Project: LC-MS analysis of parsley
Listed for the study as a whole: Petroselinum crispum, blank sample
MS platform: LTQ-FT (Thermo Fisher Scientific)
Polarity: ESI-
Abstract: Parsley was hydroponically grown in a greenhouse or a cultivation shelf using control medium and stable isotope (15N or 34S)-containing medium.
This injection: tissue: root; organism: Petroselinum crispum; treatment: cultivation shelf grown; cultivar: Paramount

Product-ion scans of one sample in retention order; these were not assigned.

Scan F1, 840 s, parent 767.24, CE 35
peak_list:
  383.16: 100

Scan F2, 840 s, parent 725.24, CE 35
peak_list:
  383.19: 100

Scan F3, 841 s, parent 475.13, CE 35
peak_list:
  133.05: 23
  196.25: 23
  299.13: 54
  310.32: 26
  337.02: 31
  385.09: 22
  438.96: 25
  455.18: 22
  456.26: 32
  457.24: 100

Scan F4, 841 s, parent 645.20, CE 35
peak_list:
  437.14: 21
  438.76: 21
  481.11: 44
  499.32: 24
  500.36: 11
  511.13: 15
  539.39: 24
  541.30: 59
  543.18: 16
  627.35: 100

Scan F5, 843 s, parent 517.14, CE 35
peak_list:
  298.12: 19
  329.21: 23
  345.14: 47
  417.47: 13
  453.99: 100
  455.36: 83
  481.24: 42
  499.12: 27

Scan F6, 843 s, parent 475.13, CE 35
peak_list:
  132.95: 44
  180.21: 23
  299.13: 100
  311.18: 32
  329.17: 34
  341.08: 51
  371.04: 34
  429.19: 24
  456.41: 60
  457.29: 41

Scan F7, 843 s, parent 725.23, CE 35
peak_list:
  383.17: 100

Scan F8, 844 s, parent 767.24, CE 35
peak_list:
  383.16: 100
  422.37: 3
  461.13: 4
  633.20: 4
  749.39: 9

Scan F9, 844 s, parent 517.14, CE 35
peak_list:
  197.27: 22
  211.69: 28
  372.09: 21
  415.96: 100
  431.11: 31
  454.34: 15
  456.12: 14
  482.24: 46
  490.14: 38
  500.19: 90

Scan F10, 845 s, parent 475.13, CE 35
peak_list:
  133.05: 38
  299.22: 52
  341.13: 92
  371.16: 37
  377.22: 17
  431.29: 48
  439.28: 43
  445.26: 18
  456.57: 55
  457.29: 100

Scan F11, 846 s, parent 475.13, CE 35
peak_list:
  273.19: 3
  291.12: 3
  325.24: 3
  341.32: 3
  342.10: 6
  371.22: 3
  389.16: 100
  457.50: 5

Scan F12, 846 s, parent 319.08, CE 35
peak_list:
  239.03: 31
  301.02: 100

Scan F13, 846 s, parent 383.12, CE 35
peak_list:
  112.99: 69
  114.91: 10
  156.97: 10
  160.97: 10
  174.92: 45
  207.13: 97
  321.22: 34
  323.11: 84
  341.15: 66
  365.23: 100

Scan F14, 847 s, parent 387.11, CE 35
peak_list:
  341.13: 100

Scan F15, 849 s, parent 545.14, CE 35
peak_list:
  202.95: 100
  207.09: 7
  301.05: 8
  341.05: 23
  355.03: 15
  369.13: 18
  483.36: 7
  485.26: 9
  502.38: 6
  527.16: 50

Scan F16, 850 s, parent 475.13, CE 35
peak_list:
  273.06: 3
  325.15: 6
  342.13: 5
  389.17: 100
  457.21: 4
  458.31: 4

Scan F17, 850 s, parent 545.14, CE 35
peak_list:
  202.99: 63
  204.13: 34
  342.05: 100
  369.13: 8
  412.23: 9
  442.35: 7
  485.28: 19
  510.22: 16
  527.65: 8
  528.37: 14

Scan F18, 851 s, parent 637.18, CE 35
peak_list:
  295.17: 100
  434.34: 2
  486.79: 6
  495.21: 3
  502.23: 6
  503.34: 8
  508.39: 4
  593.09: 6
  597.38: 6
  600.21: 3

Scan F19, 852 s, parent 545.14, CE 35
peak_list:
  203.00: 100
  207.07: 5
  242.79: 4
  272.25: 6
  341.04: 11
  369.06: 4
  430.34: 3
  485.61: 4
  509.33: 4
  527.30: 16

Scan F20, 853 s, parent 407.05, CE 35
peak_list:
  198.16: 5
  202.98: 100
  239.98: 9
  260.91: 4
  285.87: 4
  320.37: 7
  361.08: 6
  362.79: 7
  388.25: 6
  389.02: 14

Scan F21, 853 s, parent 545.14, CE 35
peak_list:
  203.07: 100
  204.10: 58
  207.22: 12
  324.42: 10
  341.43: 12
  342.12: 60
  412.05: 16
  428.20: 8
  502.19: 7
  528.23: 17

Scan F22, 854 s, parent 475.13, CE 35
peak_list:
  208.95: 2
  272.99: 4
  342.05: 6
  389.16: 100
  413.22: 2
  452.57: 3
  458.14: 6

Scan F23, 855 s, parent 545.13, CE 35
peak_list:
  203.02: 100
  207.05: 3
  465.31: 3
  485.40: 2
  509.29: 3
  527.26: 7

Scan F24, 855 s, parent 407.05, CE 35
peak_list:
  203.00: 100
  261.11: 6
  273.12: 2
  388.99: 3

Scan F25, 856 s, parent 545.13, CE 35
peak_list:
  161.16: 3
  203.52: 68
  284.26: 5
  322.38: 8
  342.15: 100
  368.10: 8
  369.50: 8
  383.32: 11
  445.22: 3
  528.34: 17

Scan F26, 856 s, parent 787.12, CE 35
peak_list:
  241.09: 8
  408.84: 21
  426.87: 25
  445.14: 100
  506.26: 6
  545.37: 14
  583.33: 16
  641.30: 9
  657.32: 6
  769.26: 10

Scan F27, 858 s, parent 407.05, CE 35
peak_list:
  203.06: 100
  291.09: 2

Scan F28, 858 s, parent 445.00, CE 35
peak_list:
  203.01: 100

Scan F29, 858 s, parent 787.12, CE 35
peak_list:
  296.91: 3
  315.16: 8
  353.10: 7
  426.89: 38
  445.16: 100
  534.90: 12
  582.41: 11
  583.13: 8
  768.87: 24
  769.49: 5

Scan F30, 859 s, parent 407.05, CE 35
peak_list:
  203.06: 100
  203.99: 54
  273.00: 31
  279.73: 5
  288.33: 2
  345.15: 3
  390.18: 34

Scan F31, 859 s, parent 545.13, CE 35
peak_list:
  156.93: 6
  203.06: 24
  204.15: 9
  204.98: 14
  323.17: 9
  343.08: 26
  412.99: 100
  457.20: 31
  466.94: 6
  529.34: 19

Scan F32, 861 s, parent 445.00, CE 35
peak_list:
  202.98: 100

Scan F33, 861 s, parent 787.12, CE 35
peak_list:
  362.98: 11
  370.96: 4
  383.22: 5
  427.02: 30
  445.13: 100
  450.05: 3
  464.91: 4
  545.63: 3
  582.24: 3
  583.08: 4

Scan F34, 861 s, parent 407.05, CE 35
peak_list:
  203.05: 73
  204.08: 100
  209.90: 3
  254.17: 7
  272.24: 6
  278.93: 5
  306.44: 5
  308.20: 4
  310.89: 5
  364.24: 6

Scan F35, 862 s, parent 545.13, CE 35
peak_list:
  203.04: 8
  205.01: 8
  285.28: 10
  343.26: 20
  374.70: 10
  384.77: 3
  413.02: 100
  415.38: 5
  456.91: 11
  460.42: 3

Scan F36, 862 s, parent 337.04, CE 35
peak_list:
  169.04: 2
  174.14: 2
  203.26: 2
  277.10: 100

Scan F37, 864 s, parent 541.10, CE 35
peak_list:
  217.14: 26
  305.05: 18
  333.25: 11
  339.08: 37
  365.39: 100
  409.21: 72
  469.19: 37
  478.91: 22
  485.23: 16

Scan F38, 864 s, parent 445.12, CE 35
peak_list:
  203.01: 100

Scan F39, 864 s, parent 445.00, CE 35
peak_list:
  203.01: 100

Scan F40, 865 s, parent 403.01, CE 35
peak_list:
  198.90: 33
  212.99: 15
  226.19: 17
  231.08: 20
  256.94: 31
  305.06: 100
  315.05: 22
  329.12: 26
  359.12: 39
  385.10: 73

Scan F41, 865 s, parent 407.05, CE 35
peak_list:
  128.06: 21
  150.07: 58
  204.22: 17
  254.15: 100
  271.74: 25
  304.07: 67
  333.03: 32
  336.14: 20
  364.25: 47
  390.22: 19

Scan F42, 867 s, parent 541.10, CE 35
peak_list:
  155.02: 10
  199.01: 100

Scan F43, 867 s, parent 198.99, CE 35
peak_list:
  154.94: 100

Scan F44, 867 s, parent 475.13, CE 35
peak_list:
  132.93: 10
  237.03: 17
  328.97: 4
  341.12: 3
  342.08: 6
  376.77: 6
  385.20: 4
  386.90: 6
  430.99: 100
  456.54: 5

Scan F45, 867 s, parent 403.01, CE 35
peak_list:
  154.65: 26
  198.87: 35
  268.96: 37
  287.13: 78
  303.11: 49
  304.87: 65
  341.10: 38
  359.24: 36
  360.21: 44
  384.60: 100

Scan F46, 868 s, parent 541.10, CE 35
peak_list:
  154.90: 13
  198.93: 100
  199.99: 55
  234.05: 4
  341.92: 8
  395.90: 3
  444.19: 10
  516.23: 9

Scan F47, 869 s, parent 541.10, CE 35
peak_list:
  154.93: 12
  198.95: 100

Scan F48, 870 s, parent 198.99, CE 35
peak_list:
  154.92: 100

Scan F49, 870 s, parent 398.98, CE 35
peak_list:
  136.96: 3
  154.95: 22
  198.95: 100

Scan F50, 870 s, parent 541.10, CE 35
peak_list:
  154.95: 8
  155.92: 5
  198.96: 100
  200.06: 72
  455.67: 8

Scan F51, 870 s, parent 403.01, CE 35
peak_list:
  257.08: 59
  283.08: 68
  286.10: 11
  287.25: 56
  305.20: 100
  314.93: 21
  359.00: 74
  385.11: 97

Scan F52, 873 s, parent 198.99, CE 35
peak_list:
  154.90: 100

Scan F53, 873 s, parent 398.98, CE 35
peak_list:
  136.97: 3
  155.00: 23
  198.93: 100

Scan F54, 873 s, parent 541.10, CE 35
peak_list:
  154.99: 9
  156.10: 3
  198.95: 100
  199.99: 58
  444.33: 4

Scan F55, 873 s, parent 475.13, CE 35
peak_list:
  132.94: 9
  236.94: 16
  341.21: 2
  361.15: 3
  385.07: 4
  386.96: 15
  430.90: 100
  457.00: 3

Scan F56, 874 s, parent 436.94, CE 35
peak_list:
  154.94: 3
  192.98: 3
  199.03: 9
  236.92: 100
  392.94: 2

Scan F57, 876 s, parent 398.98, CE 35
peak_list:
  136.96: 3
  154.92: 21
  198.94: 100

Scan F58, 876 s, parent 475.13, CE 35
peak_list:
  132.62: 5
  133.25: 3
  237.02: 8
  385.21: 2
  387.01: 16
  430.87: 100
  456.43: 2
  457.23: 3

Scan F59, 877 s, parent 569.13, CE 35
peak_list:
  225.29: 27
  287.05: 100
  344.97: 39
  364.20: 40
  368.34: 27
  533.54: 16
  550.87: 60

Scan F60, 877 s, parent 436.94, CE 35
peak_list:
  155.02: 3
  192.90: 2
  199.01: 7
  236.96: 100

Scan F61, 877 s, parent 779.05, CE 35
peak_list:
  236.80: 8
  283.06: 9
  392.83: 100
  436.99: 93
  578.58: 42
  586.98: 9
  691.24: 26
  719.31: 56
  737.08: 41
  747.68: 8

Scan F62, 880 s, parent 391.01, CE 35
peak_list:
  111.02: 8
  154.96: 14
  191.07: 94
  198.96: 100
  217.05: 5
  287.03: 3
  303.29: 5
  346.95: 4
  372.23: 11
  372.98: 3

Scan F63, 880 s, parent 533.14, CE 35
peak_list:
  353.01: 35
  435.34: 100
  444.92: 30
  460.66: 35
  515.22: 38

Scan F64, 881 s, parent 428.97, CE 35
peak_list:
  155.01: 5
  191.05: 74
  192.96: 2
  198.98: 17
  236.91: 100
  411.10: 6

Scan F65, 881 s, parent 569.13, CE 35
peak_list:
  316.88: 41
  406.26: 60
  439.87: 53
  489.35: 100
  551.08: 96

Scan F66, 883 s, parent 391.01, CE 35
peak_list:
  154.98: 11
  191.05: 100
  198.94: 60
  217.06: 6
  303.04: 4
  347.16: 3

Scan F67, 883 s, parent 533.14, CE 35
peak_list:
  309.18: 50
  327.35: 57
  445.06: 100
  446.37: 88
  489.30: 39

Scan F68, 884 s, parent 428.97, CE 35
peak_list:
  154.93: 6
  191.06: 77
  198.98: 21
  236.95: 100
  385.06: 2
  411.03: 6

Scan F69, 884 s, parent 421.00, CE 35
peak_list:
  191.00: 100
  221.02: 9
  377.14: 6

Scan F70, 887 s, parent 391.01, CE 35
peak_list:
  154.95: 7
  191.02: 100
  199.03: 27
  216.23: 5
  217.02: 22
  286.96: 2
  302.97: 2
  332.20: 2
  372.18: 2
  373.08: 5

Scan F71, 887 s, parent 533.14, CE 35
peak_list:
  272.36: 38
  485.22: 86
  515.23: 79
  516.02: 100

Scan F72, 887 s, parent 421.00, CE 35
peak_list:
  190.97: 100
  221.01: 3

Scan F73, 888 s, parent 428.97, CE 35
peak_list:
  154.94: 5
  190.96: 76
  198.89: 19
  237.00: 100
  384.93: 2
  410.90: 7

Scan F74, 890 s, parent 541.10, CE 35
peak_list:
  155.00: 10
  199.00: 100
  523.00: 2

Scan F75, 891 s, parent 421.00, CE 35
peak_list:
  191.00: 100

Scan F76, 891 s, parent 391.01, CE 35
peak_list:
  111.07: 10
  112.10: 9
  190.99: 88
  192.06: 12
  199.07: 15
  200.02: 23
  217.02: 100
  218.10: 79
  301.86: 9
  374.25: 22

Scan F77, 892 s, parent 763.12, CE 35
peak_list:
  397.03: 41
  402.98: 10
  421.31: 47
  563.09: 39
  571.29: 100
  629.06: 8
  718.90: 36
  745.56: 31

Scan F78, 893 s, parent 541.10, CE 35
peak_list:
  155.01: 11
  199.01: 100

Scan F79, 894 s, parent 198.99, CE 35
peak_list:
  154.90: 100

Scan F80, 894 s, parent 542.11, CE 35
peak_list:
  156.16: 6
  198.95: 100
  200.02: 47
  251.87: 5
  341.99: 6
  348.91: 5
  350.08: 8
  443.93: 74
  463.01: 4
  501.00: 5

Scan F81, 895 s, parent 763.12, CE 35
peak_list:
  402.92: 11
  421.14: 100
  563.33: 23
  664.54: 21
  735.07: 7
  744.29: 8
  745.80: 8

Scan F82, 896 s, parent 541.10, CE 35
peak_list:
  154.91: 10
  198.93: 100
  361.22: 3

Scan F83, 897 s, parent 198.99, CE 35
peak_list:
  154.92: 100

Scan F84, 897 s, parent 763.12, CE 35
peak_list:
  259.32: 40
  403.18: 100
  421.08: 98
  563.34: 36

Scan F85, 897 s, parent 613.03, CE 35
peak_list:
  403.05: 5
  421.08: 100

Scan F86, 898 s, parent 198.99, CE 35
peak_list:
  154.93: 100

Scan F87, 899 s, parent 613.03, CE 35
peak_list:
  402.91: 4
  421.13: 100

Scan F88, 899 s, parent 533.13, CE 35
peak_list:
  254.00: 4
  342.02: 28
  436.05: 100
  490.12: 3
  516.04: 3
  517.17: 2

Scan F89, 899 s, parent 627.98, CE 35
peak_list:
  435.26: 85
  436.00: 84
  437.83: 100
  438.45: 22
  506.09: 41
  507.25: 35
  530.25: 37
  584.23: 78
  610.37: 51

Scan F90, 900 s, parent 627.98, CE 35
peak_list:
  198.95: 4
  242.11: 5
  289.28: 4
  332.85: 8
  393.19: 4
  435.88: 19
  437.07: 100
  438.22: 10
  524.90: 7
  584.16: 4

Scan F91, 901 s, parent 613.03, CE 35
peak_list:
  273.06: 2
  306.29: 2
  317.01: 3
  403.08: 10
  421.08: 100

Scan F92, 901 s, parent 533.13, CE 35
peak_list:
  151.97: 5
  253.87: 2
  342.02: 25
  435.97: 100
  447.02: 8
  460.12: 3
  516.07: 3

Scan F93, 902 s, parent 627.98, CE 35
peak_list:
  198.96: 6
  332.92: 3
  429.44: 5
  437.10: 100
  438.47: 4
  459.25: 3
  487.15: 3
  493.50: 8
  585.95: 3
  611.04: 10

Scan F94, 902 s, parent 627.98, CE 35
peak_list:
  190.80: 18
  287.81: 11
  344.94: 18
  392.37: 16
  408.07: 23
  428.16: 39
  433.82: 25
  436.02: 100
  494.01: 18
  584.12: 9

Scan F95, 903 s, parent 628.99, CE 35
peak_list:
  272.72: 4
  403.12: 3
  418.93: 4
  436.43: 21
  437.07: 100
  438.13: 2
  530.56: 9
  539.15: 12
  539.97: 6
  584.08: 5

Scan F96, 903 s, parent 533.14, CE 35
peak_list:
  238.16: 5
  297.92: 3
  341.92: 27
  407.12: 4
  430.18: 2
  436.06: 100
  516.10: 6

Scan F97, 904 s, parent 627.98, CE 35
peak_list:
  286.11: 45
  436.06: 100
  530.16: 13
  538.00: 57

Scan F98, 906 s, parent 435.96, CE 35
peak_list:
  199.94: 21
  257.98: 68
  288.03: 11
  301.38: 9
  301.99: 39
  331.25: 9
  331.95: 100
  345.81: 23
  391.97: 46
  417.98: 87

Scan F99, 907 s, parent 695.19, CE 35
peak_list:
  465.11: 18
  490.82: 12
  503.17: 100
  596.60: 13
  615.15: 8
  676.78: 25

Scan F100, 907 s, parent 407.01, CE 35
peak_list:
  191.06: 2
  198.99: 3
  232.98: 32
  275.07: 13
  285.11: 3
  303.03: 100
  371.14: 2
  389.07: 74
